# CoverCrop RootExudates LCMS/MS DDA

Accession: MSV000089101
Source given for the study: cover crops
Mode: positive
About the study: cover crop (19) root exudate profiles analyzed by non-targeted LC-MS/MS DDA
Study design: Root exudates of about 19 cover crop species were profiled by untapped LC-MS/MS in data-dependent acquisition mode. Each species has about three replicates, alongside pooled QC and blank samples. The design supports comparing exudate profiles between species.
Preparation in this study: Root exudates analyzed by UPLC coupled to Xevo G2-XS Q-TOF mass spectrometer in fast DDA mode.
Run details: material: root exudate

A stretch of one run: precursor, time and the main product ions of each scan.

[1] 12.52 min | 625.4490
151.0889;0.38 171.0947;0.26 171.1035;0.86 173.1015;0.18 199.0419;0.15 227.1355;0.19 239.2355;0.24 369.2238;0.68 369.2502;0.16 370.2434;0.28 423.1536;0.14 516.4786;0.17 588.4344;0.13 625.4509;1.00

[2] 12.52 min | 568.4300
100.1177;0.25 132.9907;0.24 138.0876;0.86 138.0938;0.26 156.1057;0.56 238.1822;1.00 239.1874;0.34 288.1979;0.23 313.2708;0.73 315.1517;0.30 488.8051;0.22 490.1723;0.28 527.2897;0.92 550.4523;0.44

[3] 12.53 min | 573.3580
181.0275;0.42 233.0774;0.59 233.1165;1.00 273.0783;0.36 278.1660;0.33 341.2935;0.45 344.2177;0.33 420.2774;0.45 433.9582;0.64 460.3513;0.36 527.1206;0.49 527.3499;0.62 533.3410;0.38 557.0732;0.36

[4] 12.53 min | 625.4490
123.1180;0.18 125.0935;0.15 125.0998;0.25 143.1091;0.29 153.0912;0.27 165.1648;0.16 171.0984;0.88 171.1084;0.81 227.1295;0.17 295.1960;0.13 369.2262;0.40 369.2406;0.27 483.3709;0.11 625.4522;1.00

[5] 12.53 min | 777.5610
355.0860;0.03 446.3736;0.02 487.1748;0.03 493.4050;0.02 517.3873;0.02 522.3123;0.03 537.5038;0.02 573.3918;0.04 626.4012;0.03 658.9695;0.03 720.4854;0.02 768.4985;0.02 773.7421;0.02 777.5643;1.00

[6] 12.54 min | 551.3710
381.2554;1.00

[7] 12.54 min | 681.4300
117.0909;0.94 151.0798;0.53 152.1102;0.54 249.1219;0.62 252.2009;0.82 351.1848;0.88 379.1987;0.51 417.1871;0.53 433.2744;0.55 447.3320;0.76 447.3476;1.00 577.3970;0.69 633.4302;0.63 634.4780;0.45

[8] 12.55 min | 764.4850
289.2029;0.02 421.3488;0.04 428.2416;0.02 476.2876;0.02 542.7800;0.02 568.9510;0.02 595.3123;0.03 660.4498;0.02 692.4666;0.04 692.4922;0.02 693.4693;0.03 696.6385;0.03 705.5068;0.02 764.4927;1.00

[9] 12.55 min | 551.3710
550.6321;0.04 551.3916;1.00 551.6324;0.19

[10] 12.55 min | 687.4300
185.0444;0.33 195.0139;0.37 280.6992;0.49 316.2975;0.67 351.1982;0.41 417.3776;0.55 431.1978;0.69 474.8788;0.59 517.9700;0.48 549.3742;0.35 615.4273;0.43 670.3945;0.33 674.3998;1.00 678.7949;0.45

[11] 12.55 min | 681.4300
186.1289;0.15 193.1341;0.12 211.0920;0.25 251.1404;0.15 350.9151;0.12 413.2598;0.16 424.4077;0.12 483.9378;0.10 577.3722;0.14 578.3763;0.29 611.4140;0.10 618.5186;0.10 663.4554;0.13 681.4250;1.00

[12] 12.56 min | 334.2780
72.0794;0.10 72.0875;0.13 81.0702;0.12 91.0539;0.08 93.0704;0.09 95.0537;0.10 98.0601;1.00 107.0843;0.10 123.0772;0.09 126.0898;0.08 138.0897;0.09 152.1060;0.13 180.1427;0.10 280.3021;0.13
